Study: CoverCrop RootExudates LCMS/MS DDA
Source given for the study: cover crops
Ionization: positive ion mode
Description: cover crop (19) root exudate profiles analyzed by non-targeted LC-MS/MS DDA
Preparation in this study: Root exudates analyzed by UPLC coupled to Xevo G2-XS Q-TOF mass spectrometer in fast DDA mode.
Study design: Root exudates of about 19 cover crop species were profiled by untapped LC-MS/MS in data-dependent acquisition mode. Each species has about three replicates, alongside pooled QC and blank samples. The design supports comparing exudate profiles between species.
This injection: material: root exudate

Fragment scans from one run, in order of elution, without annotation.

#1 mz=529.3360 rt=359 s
87.0475/16,
89.0599/100,
89.0666/17,
101.0566/12,
101.0608/25,
103.0749/39,
103.0804/20,
112.1184/12,
114.0913/13,
133.0867/69,
147.1017/52,
196.1784/21,
266.2143/13,
529.3400/21

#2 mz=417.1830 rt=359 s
114.0935/5,
215.0923/5,
218.1342/6,
229.1105/2,
245.1390/4,
259.1158/8,
259.1534/11,
273.1312/5,
317.1572/100,
318.1614/13,
327.1856/5,
331.1754/26,
345.1868/2,
359.1737/3

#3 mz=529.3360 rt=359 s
87.0444/19,
89.0618/100,
101.0597/25,
103.0736/32,
103.0828/14,
133.0784/16,
133.0871/53,
147.0965/31,
147.1065/47,
191.1326/19,
210.1533/22,
473.7506/21,
485.3888/16,
529.3365/34

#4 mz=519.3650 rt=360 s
489.1802/100

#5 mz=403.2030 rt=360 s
114.0926/15,
149.0241/10,
207.0710/5,
229.0451/9,
313.2008/12,
331.2108/100,
332.2097/8,
332.2246/8,
343.2122/5

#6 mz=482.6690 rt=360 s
100.1119/19,
114.0915/100,
196.1714/23,
209.1664/23,
210.1495/57,
227.1819/21,
228.1564/22,
228.1684/29,
266.2117/63,
266.2256/22,
268.2142/17,
283.2379/28,
341.2527/19,
466.3636/21

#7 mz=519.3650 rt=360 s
114.0919/78,
459.1591/58,
489.1640/100

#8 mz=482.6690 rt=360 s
114.0933/100,
114.1002/26,
196.1709/22,
210.1499/38,
228.1621/29,
266.2155/46,
268.2109/16,
268.2249/26,
276.7281/18,
283.2365/32,
284.2272/19,
333.2744/16,
339.3050/15,
466.3612/16

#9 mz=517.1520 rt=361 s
247.0793/5,
277.0905/12,
307.1016/21,
337.1116/33,
367.1217/47,
368.1262/4,
397.1315/59,
398.1366/5,
427.1422/71,
428.1444/6,
457.1522/91,
458.1583/10,
487.1626/100,
488.1688/10

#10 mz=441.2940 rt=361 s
100.1152/46,
114.0871/24,
114.0935/100,
166.1258/18,
182.1558/33,
196.1694/30,
210.1497/79,
211.1575/18,
220.1906/16,
228.1661/19,
266.2130/38,
268.2152/22,
322.2488/20,
323.2448/16

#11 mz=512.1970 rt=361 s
75.0470/6,
93.0580/3,
103.0400/23,
105.0551/100,
106.0533/2,
106.0614/3,
121.0496/5,
123.0686/5,
133.0509/5,
135.0660/81,
136.0701/3,
163.0601/6,
165.0740/4,
210.1498/4

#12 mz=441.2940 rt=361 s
100.1107/20,
112.1144/24,
114.0926/100,
166.1194/18,
197.0777/12,
209.1675/35,
210.1467/41,
210.1600/39,
211.1533/14,
227.1769/22,
228.1571/11,
266.2079/15,
322.2483/13,
323.2530/15

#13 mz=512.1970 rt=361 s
75.0454/10,
91.0368/4,
103.0404/31,
105.0554/100,
106.0616/5,
112.1181/3,
114.0893/7,
121.0508/7,
123.0647/4,
133.0504/15,
135.0664/74,
136.0718/5,
163.0610/6,
225.1011/3

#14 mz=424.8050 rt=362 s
100.1114/29,
112.1136/20,
114.0918/100,
138.1291/15,
196.1700/53,
209.1633/19,
213.1972/29,
256.7306/18,
257.2352/17,
304.7572/35,
305.2610/21,
361.2993/37,
361.8026/44,
395.3392/18

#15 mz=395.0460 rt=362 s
100.1169/3,
114.0933/23,
149.0236/100,
150.0236/4,
166.1271/4,
171.0077/22,
184.1343/3,
196.1706/56,
207.0657/51,
208.0684/7,
213.1956/8,
229.0493/35,
279.2006/6,
279.2132/8

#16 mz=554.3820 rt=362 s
114.0925/100,
210.1557/21,
228.1675/18,
324.7507/17,
324.7630/18,
341.2476/35,
352.7939/17,
409.3350/21,
409.8246/20,
425.3188/19,
472.8578/19,
481.8683/43,
482.3672/21,
545.3953/17

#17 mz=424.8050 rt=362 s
100.1145/33,
112.1142/36,
114.0919/100,
138.1302/15,
196.1684/41,
210.1474/16,
213.2007/34,
257.2335/17,
296.2422/14,
304.7599/38,
343.3116/17,
361.3030/28,
361.8087/30,
395.3385/21

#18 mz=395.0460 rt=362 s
114.0916/24,
149.0240/100,
166.1249/10,
171.0042/21,
171.0124/12,
196.1700/81,
196.1794/23,
207.0666/51,
208.0678/6,
208.0828/4,
213.1978/14,
229.0483/51,
279.2070/4,
378.3208/6

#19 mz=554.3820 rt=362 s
114.0898/100,
210.1493/88,
228.1600/60,
228.1728/50,
268.2148/45,
322.2477/41,
324.7520/62,
341.2411/35,
352.7898/55,
359.7762/49,
409.3241/54,
425.3258/81,
481.8738/50,
482.3727/39

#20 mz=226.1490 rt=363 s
67.0538/34,
69.0710/29,
79.0550/68,
81.0701/44,
83.0840/40,
83.0904/24,
91.0556/70,
93.0703/100,
95.0867/47,
97.0698/19,
107.0870/63,
121.1023/48,
131.0862/49,
211.1360/21

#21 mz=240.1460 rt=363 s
81.0703/38,
83.0873/22,
95.0887/26,
158.1550/100,
184.1161/15,
196.1146/93,
197.1194/36,
198.1268/24,
210.1193/15,
210.1318/71,
211.1405/36,
224.1418/27,
225.1483/51,
225.1600/15

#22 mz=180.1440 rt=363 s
79.0558/95,
81.0711/40,
82.0634/36,
84.0788/29,
91.0553/74,
91.0618/29,
93.0719/99,
94.0734/40,
96.0829/100,
107.0852/30,
121.1024/43,
122.0995/100,
136.1166/29,
152.0629/51

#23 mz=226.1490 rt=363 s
55.0549/30,
77.0420/19,
79.0552/56,
81.0711/60,
83.0871/57,
91.0526/19,
91.0607/23,
93.0706/100,
95.0863/62,
97.0665/26,
107.0869/66,
121.1025/23,
131.0831/20,
210.1305/20

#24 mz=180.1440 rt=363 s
77.0393/32,
79.0545/100,
81.0715/82,
91.0519/40,
91.0564/70,
94.0648/33,
95.0867/52,
96.0803/50,
98.9644/43,
105.0712/37,
107.0902/68,
108.0887/36,
122.1009/34,
152.0626/55

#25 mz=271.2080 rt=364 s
79.0556/4,
82.0652/3,
88.1128/22,
93.0659/6,
93.0717/18,
96.0816/4,
97.1022/2,
121.1016/17,
138.1280/100,
139.1138/4,
139.1322/5,
156.1413/6,
166.1239/33,
254.1950/7

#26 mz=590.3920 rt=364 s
89.0612/55,
101.0610/10,
103.0764/26,
129.0932/6,
133.0862/70,
145.0844/6,
147.1034/100,
177.1131/13,
177.1219/11,
191.1293/27,
191.1363/11,
205.1427/20,
510.3808/7,
590.3857/14

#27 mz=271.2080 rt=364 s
71.0886/4,
77.0435/5,
81.0690/3,
88.1134/20,
93.0698/13,
93.0750/7,
97.1026/5,
121.1023/20,
122.1032/3,
138.1282/100,
139.1126/4,
139.1349/3,
156.1429/3,
166.1245/24

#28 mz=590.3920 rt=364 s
89.0605/53,
101.0587/13,
101.0653/14,
103.0771/61,
133.0872/100,
147.1028/92,
161.1181/15,
177.1131/14,
191.1340/14,
205.1470/14,
235.1516/10,
249.1706/11,
573.3899/9,
590.3978/33

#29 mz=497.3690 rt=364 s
100.1127/20,
114.0931/100,
166.1270/23,
184.1682/55,
184.1757/31,
210.1500/30,
265.2288/23,
266.2127/72,
283.2365/33,
284.2230/49,
366.3141/21,
367.2929/23,
396.3277/24,
479.3969/21

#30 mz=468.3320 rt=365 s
100.1098/21,
100.1152/22,
114.0902/100,
166.1225/22,
196.1728/47,
209.1677/19,
210.1495/33,
227.1827/22,
248.2267/22,
265.2251/23,
266.2158/67,
296.2500/27,
379.3020/40,
468.3378/36
